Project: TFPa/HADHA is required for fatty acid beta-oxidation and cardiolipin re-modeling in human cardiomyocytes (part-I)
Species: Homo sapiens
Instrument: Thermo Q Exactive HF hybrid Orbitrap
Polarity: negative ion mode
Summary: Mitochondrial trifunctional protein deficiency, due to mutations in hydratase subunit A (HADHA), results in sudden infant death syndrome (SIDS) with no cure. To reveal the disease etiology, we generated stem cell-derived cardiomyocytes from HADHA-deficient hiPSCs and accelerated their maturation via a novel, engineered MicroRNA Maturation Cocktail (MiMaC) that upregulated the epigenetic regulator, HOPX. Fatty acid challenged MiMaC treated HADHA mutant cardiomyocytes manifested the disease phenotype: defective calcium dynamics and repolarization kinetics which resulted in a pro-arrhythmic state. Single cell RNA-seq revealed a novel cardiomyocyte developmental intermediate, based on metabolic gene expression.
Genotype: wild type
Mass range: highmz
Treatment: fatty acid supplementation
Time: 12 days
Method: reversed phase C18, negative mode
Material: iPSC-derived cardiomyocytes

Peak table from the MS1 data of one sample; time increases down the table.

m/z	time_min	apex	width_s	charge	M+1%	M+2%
1271.689	3.67	2.4e4	2	1	69	37
1211.667	3.67	1.4e4	2	1	72	-
1331.714	3.68	2.3e4	2	1	62	32
1252.678	3.68	1.7e4	2	1	77	-
1235.693	3.68	1.7e4	2	1	66	28
1208.631	3.76	1.9e4	2	-	-	-
1357.612	3.76	1.4e4	2	1	76	-
1203.172	3.77	2.2e4	2	2	95	-
1333.688	3.77	2.0e4	2	-	-	-
1335.623	3.77	1.8e4	2	-	-	-
1222.160	3.77	1.7e4	2	-	-	-
1264.655	3.77	1.5e4	1	-	-	-
1225.641	3.77	1.4e4	2	-	-	-
1331.688	3.77	4.2e4	2	-	-	-
1313.655	3.77	4.1e4	2	1	70	-
1278.680	3.77	3.8e4	2	1	56	-
1258.673	3.77	2.8e4	2	1	71	-
1217.654	3.77	2.8e4	2	1	99	-
1353.673	3.77	2.8e4	3	1	67	-
1270.624	3.77	2.7e4	2	-	-	-
1319.698	3.77	2.6e4	2	1	42	-
1205.193	3.77	2.2e4	2	2	82	-
1234.168	3.77	2.2e4	2	1	79	40
1352.609	3.77	2.2e4	2	-	-	-
1280.661	3.77	2.1e4	2	-	-	-
1245.163	3.77	1.9e4	2	-	-	-
1516.841	3.77	1.8e4	2	-	-	-
1298.653	3.77	1.6e4	2	1	112	71
1396.667	3.77	1.3e4	3	-	-	-
1241.149	3.77	1.3e4	2	1	86	90
1231.651	3.77	8.3e4	2	1	71	-
1271.665	3.77	5.0e4	3	1	69	40
1241.679	3.77	3.4e4	2	1	73	58
1222.699	3.77	2.5e4	2	-	-	-
1307.642	3.77	2.5e4	2	1	70	46
1323.687	3.77	2.2e4	2	1	70	-
1329.622	3.77	1.9e4	2	1	76	-
1287.676	3.77	1.8e4	2	1	87	-
1350.642	3.77	1.6e4	2	-	-	-
1321.663	3.77	1.5e4	2	1	66	-
1254.152	3.77	1.5e4	2	1	75	76
1311.608	3.77	1.3e4	2	1	90	-
1301.702	3.77	8.4e4	2	1	75	28
1223.178	3.77	3.3e4	2	2	113	-
1210.171	3.77	2.7e4	2	1	118	72
1215.196	3.77	2.4e4	2	2	102	-
1739.057	3.77	2.3e4	2	2	209	-
1202.671	3.77	2.2e4	2	1	93	-
1359.681	3.77	2.0e4	2	1	63	82
1233.175	3.77	1.8e4	2	-	-	-
1274.639	3.77	1.7e4	1	2	87	-
1206.193	3.77	1.5e4	2	-	-	-
1398.637	3.77	1.4e4	3	1	59	-
1249.683	3.77	7.1e4	2	1	66	21
1337.700	3.77	6.6e4	2	1	67	27
1294.650	3.77	6.0e4	2	1	65	54
1277.676	3.77	5.4e4	2	-	-	-
1238.696	3.77	4.7e4	2	1	24	-
1267.625	3.77	4.4e4	2	1	75	83
1397.724	3.77	3.6e4	2	1	64	27
1207.627	3.77	3.5e4	2	-	-	-
1253.636	3.77	3.4e4	2	1	60	-
1318.692	3.77	3.3e4	2	-	-	-
1332.689	3.77	3.0e4	2	-	-	-
1373.681	3.77	2.9e4	2	1	70	61
1204.199	3.77	2.2e4	2	2	80	-
1395.663	3.77	2.2e4	2	-	-	-
1289.611	3.77	2.1e4	3	1	82	-
1371.625	3.77	2.0e4	3	1	73	-
1221.159	3.77	1.9e4	2	-	-	-
1351.622	3.77	1.8e4	2	-	-	-
1419.705	3.77	1.8e4	3	1	85	58
1232.155	3.77	1.8e4	2	-	-	-
1252.155	3.77	1.7e4	2	2	195	-
1263.692	3.77	1.6e4	2	-	-	-
1413.694	3.77	1.5e4	2	1	87	-
1306.137	3.77	1.5e4	2	1	61	58
1258.181	3.77	1.4e4	1	-	-	-
1383.710	3.78	2.3e4	2	1	71	30
1286.660	3.78	2.1e4	2	-	-	-
1349.639	3.78	1.9e4	2	-	-	-
1285.653	3.78	1.7e4	2	2	85	-
1340.677	3.78	1.7e4	2	1	69	-
1264.667	3.78	1.6e4	1	2	80	-
1336.629	3.78	1.4e4	2	-	-	-
1564.013	3.85	2.3e4	2	-	-	-
1542.031	3.85	2.0e4	2	1	93	55
1592.046	3.86	3.8e4	2	1	91	52
1614.028	3.86	3.7e4	2	1	100	-
1565.016	3.86	1.9e4	2	-	-	-
1618.061	3.86	1.9e4	2	1	88	62
1640.045	3.86	1.9e4	2	1	96	67
1700.013	3.87	1.4e4	2	1	57	43
1564.010	3.89	1.9e4	2	1	93	-
1542.028	3.90	2.3e4	2	1	84	-
1594.059	3.90	2.2e4	2	-	-	-
1616.042	3.90	2.1e4	3	1	101	-
1235.728	3.90	2.4e4	3	1	76	30
1681.945	3.90	1.6e4	2	1	89	102
1623.985	3.91	8.1e4	2	1	93	77
1648.036	3.91	7.4e4	2	1	97	56
1651.007	3.91	5.2e4	2	-	-	-
1595.063	3.91	2.6e4	2	1	49	17
1730.044	3.91	2.5e4	2	1	88	49
1705.985	3.91	2.0e4	2	1	94	100
1645.968	3.91	1.6e4	2	1	100	-
1642.020	3.91	1.6e4	2	1	101	53
1733.013	3.91	1.4e4	2	-	-	-
1588.008	3.91	5.5e4	2	1	94	84
1670.015	3.91	3.1e4	2	1	87	59
1685.971	3.91	1.8e4	2	1	94	-
1609.989	3.91	1.5e4	2	1	87	54
1580.034	3.91	2.9e4	2	1	76	-
1663.999	3.91	2.2e4	2	1	92	49
1582.007	3.91	1.8e4	2	1	62	43
1602.010	3.92	2.5e4	2	1	85	49
1224.732	3.93	1.4e4	3	1	37	-
1223.729	3.94	1.9e4	3	-	-	-
1709.981	3.95	2.0e4	3	-	-	-
1253.755	3.95	1.6e4	3	-	-	-
1734.032	3.95	1.7e4	3	1	108	-
1652.027	3.95	9.0e4	3	1	101	-
1676.016	3.95	1.4e4	3	1	85	-
1493.008	3.95	1.3e4	2	1	94	42
1876.942	3.96	1.9e4	3	-	-	-
1899.952	3.96	1.6e4	2	-	-	-
1858.977	3.96	3.5e4	3	-	-	-
1775.980	3.96	1.8e4	3	-	-	-
1824.010	3.97	8.3e4	4	-	-	-
1654.037	3.97	7.3e4	3	1	59	-
1814.016	3.97	7.0e4	3	1	109	62
1902.038	3.97	7.0e4	3	1	98	-
1842.010	3.97	5.7e4	3	1	95	64
1835.993	3.97	5.1e4	3	1	108	68
1688.010	3.97	4.8e4	3	-	-	-
1753.993	3.97	4.6e4	2	1	93	63
1807.014	3.97	4.3e4	3	-	-	-
1877.982	3.97	4.2e4	3	-	-	-
1896.022	3.97	2.9e4	3	-	-	-
1898.030	3.97	2.4e4	2	-	-	-
1856.940	3.97	2.3e4	3	-	-	-
1716.318	3.97	2.1e4	2	-	-	-
1872.985	3.97	2.1e4	3	-	-	-
1939.956	3.97	1.3e4	3	1	95	-
1798.987	3.97	7.9e4	3	1	54	28
1707.081	3.97	2.9e4	2	1	53	23
1918.005	3.97	2.4e4	3	1	115	88
1789.956	3.97	1.7e4	2	1	91	110
1832.004	3.97	1.5e4	2	-	-	-
1827.980	3.97	1.4e4	3	-	-	-
1859.976	3.97	2.5e4	3	-	-	-
1839.971	3.97	2.5e4	2	1	69	-
1715.763	3.97	2.0e4	1	2	114	-
1781.999	3.97	1.9e4	3	-	-	-
1776.987	3.97	1.7e4	3	-	-	-
1772.973	3.97	1.7e4	3	-	-	-
1811.949	3.97	1.5e4	3	1	111	-
1806.013	3.97	4.5e4	2	-	-	-
1897.021	3.97	3.5e4	3	-	-	-
1817.974	3.97	3.4e4	3	-	-	-
1845.012	3.97	2.8e4	6	-	-	-
1730.077	3.97	2.5e4	2	1	99	55
1792.966	3.97	1.4e4	3	1	156	-
1718.268	3.97	1.4e4	2	-	-	-
1729.043	3.97	1.4e4	2	-	-	-
1279.998	3.97	1.3e4	8	-	-	-
1857.967	3.98	3.9e4	3	-	-	-
1551.992	3.98	1.7e4	2	1	78	60
1828.980	3.98	1.6e4	3	-	-	-
1904.037	3.98	4.6e4	3	-	-	-
1878.986	3.98	4.5e4	3	1	96	92
1905.017	3.98	3.3e4	3	1	69	-
1871.973	3.98	2.3e4	3	-	-	-
1873.978	3.98	2.2e4	3	1	84	89
1717.322	3.98	2.2e4	2	1	69	-
1853.933	3.98	2.2e4	3	1	113	-
1860.975	3.98	2.1e4	5	-	-	-
1782.994	3.98	2.0e4	3	1	42	-
1833.010	3.98	1.6e4	4	-	-	-
1470.926	3.98	5.2e4	2	1	75	39
1678.044	3.98	3.3e4	6	1	96	-
1818.976	3.98	2.7e4	3	-	-	-
1448.944	3.98	2.7e4	2	1	100	51
1849.995	3.98	2.3e4	2	-	-	-
1771.965	3.98	2.2e4	4	-	-	-
1773.973	3.98	2.0e4	4	1	73	-
1898.006	3.98	1.8e4	2	-	-	-
1736.015	3.98	1.8e4	5	-	-	-
1920.997	3.98	1.6e4	4	-	-	-
1984.031	3.98	1.5e4	3	1	79	-
1850.483	3.98	1.4e4	2	1	78	-
1959.988	3.98	1.4e4	4	1	99	96
1825.013	3.99	4.5e4	6	-	-	-
1899.982	3.99	2.2e4	2	1	81	-
1864.971	3.99	1.8e4	1	1	70	-
1862.002	3.99	2.3e4	5	-	-	-
1928.024	3.99	1.4e4	3	1	103	-
1922.005	3.99	1.4e4	5	-	-	-
1926.991	3.99	1.4e4	4	-	-	-
1663.003	4.00	3.9e4	2	1	92	57
1684.983	4.00	2.3e4	1	1	107	60
1846.044	4.00	5.2e4	2	1	103	-
1641.021	4.00	5.5e4	2	1	89	-
1786.029	4.00	3.1e4	2	1	101	61
1883.985	4.00	2.2e4	5	1	83	65
1840.026	4.00	1.9e4	3	-	-	-
1229.753	4.00	1.7e4	3	-	-	-
1863.008	4.00	1.7e4	3	-	-	-
1906.990	4.01	2.0e4	5	1	100	71
1863.988	4.01	1.7e4	6	1	91	-
1822.044	4.02	5.8e4	2	1	100	64
1711.000	4.02	5.8e4	3	1	101	72
1877.045	4.02	3.1e4	3	1	52	-
1826.018	4.02	3.0e4	6	1	65	54
1639.004	4.02	2.9e4	4	1	96	-
1680.066	4.02	2.7e4	5	1	94	-
1871.007	4.02	2.6e4	4	-	-	-
1912.011	4.02	1.9e4	3	1	61	71
1496.940	4.02	1.9e4	3	1	95	-
1892.009	4.02	1.9e4	3	-	-	-
1882.006	4.02	1.6e4	2	-	-	-
1230.758	4.02	1.5e4	2	-	-	-
1946.987	4.02	1.4e4	4	-	-	-
1952.004	4.02	1.3e4	4	-	-	-
1848.018	4.02	8.6e4	4	1	106	90
1633.063	4.02	6.1e4	2	-	-	-
1617.023	4.02	5.3e4	3	1	102	-
1866.045	4.02	4.9e4	2	1	88	-
1954.068	4.02	3.7e4	3	-	-	-
1894.042	4.02	3.2e4	3	-	-	-
1763.023	4.02	3.1e4	6	-	-	-
1806.029	4.02	3.1e4	3	1	118	108
1932.015	4.02	2.6e4	3	1	85	-
1869.035	4.02	2.5e4	4	-	-	-
1949.056	4.02	2.5e4	2	-	-	-
1606.039	4.02	2.4e4	2	1	44	43
1910.002	4.02	2.4e4	4	-	-	-
1660.978	4.02	1.9e4	4	1	81	-
1898.035	4.02	1.9e4	3	-	-	-
1902.019	4.02	1.7e4	4	-	-	-
1905.054	4.02	1.6e4	2	-	-	-
1768.300	4.02	1.5e4	2	1	114	-
1958.044	4.02	1.4e4	3	-	-	-
1579.979	4.02	1.4e4	7	-	-	-
1972.033	4.02	1.4e4	3	-	-	-
1812.040	4.03	7.5e4	3	1	104	53
1632.059	4.03	6.1e4	2	-	-	-
1620.075	4.03	3.9e4	2	1	117	55
1634.065	4.03	3.3e4	2	1	32	-
1858.049	4.03	3.1e4	2	1	88	61
1870.013	4.03	2.3e4	4	-	-	-
1911.007	4.03	2.2e4	3	-	-	-
1768.362	4.03	1.7e4	2	1	117	73
1723.077	4.03	1.7e4	2	1	39	-
1970.036	4.03	1.6e4	2	1	98	-
1829.017	4.03	1.6e4	4	1	78	-
1704.057	4.03	7.6e4	3	1	95	-
1728.058	4.03	6.1e4	2	1	85	57
1596.066	4.03	4.3e4	2	1	76	41
1955.072	4.03	4.2e4	3	1	61	-
1888.025	4.03	3.8e4	3	1	94	75
1895.047	4.03	3.8e4	3	-	-	-
1868.047	4.03	3.1e4	3	-	-	-
1930.015	4.03	2.8e4	4	1	94	-
1948.047	4.03	2.2e4	2	-	-	-
1934.010	4.03	2.0e4	4	-	-	-
1498.953	4.03	1.9e4	3	1	74	-
1940.056	4.03	1.8e4	2	1	82	61
1846.016	4.03	1.7e4	2	-	-	-
1880.001	4.03	1.6e4	3	1	100	-
1899.036	4.03	1.6e4	1	-	-	-
1604.024	4.03	1.6e4	2	1	106	-
1818.066	4.03	1.6e4	3	-	-	-
1950.062	4.03	1.5e4	2	-	-	-
1767.781	4.03	1.3e4	2	1	105	-
1904.051	4.04	1.8e4	2	-	-	-
1795.095	4.04	5.7e4	2	1	43	-
1957.056	4.04	1.7e4	3	-	-	-
1935.008	4.04	1.5e4	3	-	-	-
1558.072	4.05	5.6e4	2	1	96	50
1816.058	4.05	2.5e4	3	1	84	-
1595.054	4.05	2.2e4	2	-	-	-
1695.059	4.05	4.1e4	5	1	41	17
1214.700	4.05	3.0e4	2	1	65	29
1211.548	4.05	1.5e4	4	1	49	-
1643.039	4.06	6.4e4	2	1	85	49
1665.020	4.06	4.9e4	2	1	98	-
1737.020	4.06	3.0e4	3	1	103	-
1767.064	4.06	5.6e4	2	-	-	-
1687.003	4.06	3.4e4	2	1	100	-
1746.084	4.06	3.3e4	2	1	41	20
1619.036	4.07	2.8e4	6	1	85	-
1641.021	4.07	3.1e4	2	1	82	-
1663.003	4.08	2.5e4	3	1	87	-
1277.738	4.10	3.7e4	3	1	65	-
1217.716	4.11	1.6e4	3	1	65	37
1253.694	4.11	1.4e4	3	-	-	-
1243.756	4.12	4.8e4	3	1	63	28
1304.781	4.12	1.6e4	3	1	39	-
1303.778	4.13	2.2e4	3	-	-	-
1560.089	4.15	5.3e4	2	1	92	47
1645.063	4.15	1.7e4	2	1	85	41
1584.081	4.15	1.5e4	3	1	72	-
1766.062	4.15	1.5e4	3	-	-	-
1668.040	4.15	1.4e4	3	-	-	-
1742.062	4.15	2.7e4	2	1	94	91
1720.079	4.15	2.7e4	2	1	104	50
1606.039	4.15	2.4e4	2	1	84	-
1642.089	4.15	1.5e4	2	1	106	51
1241.776	4.15	1.9e4	3	1	68	-
1524.104	4.15	1.6e4	2	1	83	48
1628.025	4.16	2.3e4	2	1	88	-
1609.065	4.16	2.1e4	2	1	63	-
1446.053	4.16	1.9e4	2	1	93	-
1684.098	4.16	1.8e4	2	1	81	54
1706.081	4.16	1.6e4	2	-	-	-
1707.087	4.16	1.5e4	2	-	-	-
1387.797	4.19	2.1e4	3	1	65	-
1237.699	4.20	7.2e4	3	1	69	59
1265.717	4.20	2.2e4	3	-	-	-
1319.702	4.20	2.0e4	3	1	75	62
1365.730	4.20	1.7e4	3	1	62	29
1693.057	4.20	1.6e4	3	1	93	81
1259.679	4.20	1.4e4	3	1	60	-
1305.704	4.20	1.4e4	2	1	67	34
1223.699	4.21	1.7e4	3	-	-	-
1263.750	4.21	7.0e4	3	-	-	-
1283.725	4.21	4.1e4	3	1	74	33
1344.751	4.21	3.3e4	3	-	-	-
1794.099	4.21	2.4e4	2	1	88	49
1249.729	4.21	1.4e4	3	-	-	-
1671.084	4.21	1.3e4	3	1	94	-
1772.115	4.21	2.2e4	2	1	117	58
1240.701	4.21	2.0e4	3	-	-	-
1618.088	4.21	1.4e4	2	1	94	-
1201.721	4.22	5.5e4	3	1	73	-
1247.722	4.22	5.0e4	3	1	67	-
1343.748	4.22	4.5e4	3	-	-	-
1976.259	4.22	3.2e4	2	1	120	71
1264.720	4.22	2.9e4	4	-	-	-
1954.277	4.22	2.7e4	2	1	110	69
1764.083	4.22	2.0e4	2	1	97	59
1634.077	4.22	1.7e4	4	1	92	-
1203.727	4.22	1.6e4	3	1	38	-
1559.057	4.22	3.3e4	2	1	100	51
1581.039	4.22	3.2e4	3	1	84	86
1628.016	4.22	3.2e4	3	1	88	67
1655.049	4.22	2.4e4	3	1	110	84
1329.730	4.22	2.4e4	3	1	75	-
1603.018	4.22	2.2e4	3	1	88	97
1474.088	4.22	2.2e4	2	1	92	46
1740.034	4.22	1.9e4	3	1	105	86
1299.695	4.22	1.4e4	5	-	-	-
1767.061	4.22	1.3e4	2	1	91	-
1644.100	4.23	3.8e4	2	1	89	54
1666.085	4.23	3.2e4	2	1	94	59
1652.066	4.23	2.9e4	2	1	96	65
1592.040	4.23	2.0e4	2	1	84	61
1277.716	4.24	8.5e4	3	1	70	53
1304.738	4.24	2.4e4	4	1	65	26
1287.748	4.25	2.8e4	3	1	78	33
1323.746	4.25	2.5e4	3	-	-	-
1301.762	4.26	8.5e4	3	-	-	-
1303.765	4.26	2.7e4	4	-	-	-
1324.749	4.26	1.7e4	3	1	47	-
1369.752	4.26	1.6e4	3	-	-	-
1302.764	4.27	5.9e4	3	-	-	-
1724.077	4.29	1.4e4	3	1	77	-
1639.086	4.29	6.6e4	2	1	105	53
1747.100	4.29	4.9e4	2	1	58	-
1768.076	4.29	4.7e4	2	1	88	61
1613.068	4.29	2.2e4	3	1	91	-
1852.059	4.29	1.8e4	2	1	105	90
1876.094	4.29	1.7e4	3	1	120	-
1740.038	4.29	1.5e4	3	1	128	-
1708.095	4.29	1.4e4	3	1	85	51
1662.100	4.29	1.4e4	3	1	47	25
1275.732	4.29	1.4e4	3	1	92	-
1772.110	4.30	9.1e4	2	1	106	57
1794.092	4.30	7.7e4	2	1	112	71
1205.755	4.30	4.9e4	3	1	73	29
1563.051	4.30	2.7e4	2	1	100	-
1696.077	4.30	9.1e4	2	-	-	-
1686.112	4.30	1.3e4	2	1	96	54
1718.059	4.30	8.3e4	2	1	98	68
1800.060	4.31	1.8e4	2	1	100	64
1642.017	4.31	2.1e4	2	1	115	-
1776.006	4.31	1.4e4	3	1	113	95
1620.045	4.31	2.6e4	2	-	-	-
1574.105	4.31	1.4e4	3	1	89	44
1499.080	4.33	1.3e4	3	1	77	-
1666.011	4.34	2.0e4	2	1	86	-
1668.038	4.34	3.6e4	3	-	-	-
1644.031	4.34	3.0e4	4	1	101	-
1646.064	4.35	4.9e4	3	-	-	-
1524.085	4.35	2.9e4	2	1	82	38
1587.046	4.35	2.5e4	3	1	81	-
1320.682	4.35	2.0e4	3	-	-	-
1343.726	4.36	8.8e4	3	1	67	-
1692.032	4.36	5.3e4	5	-	-	-
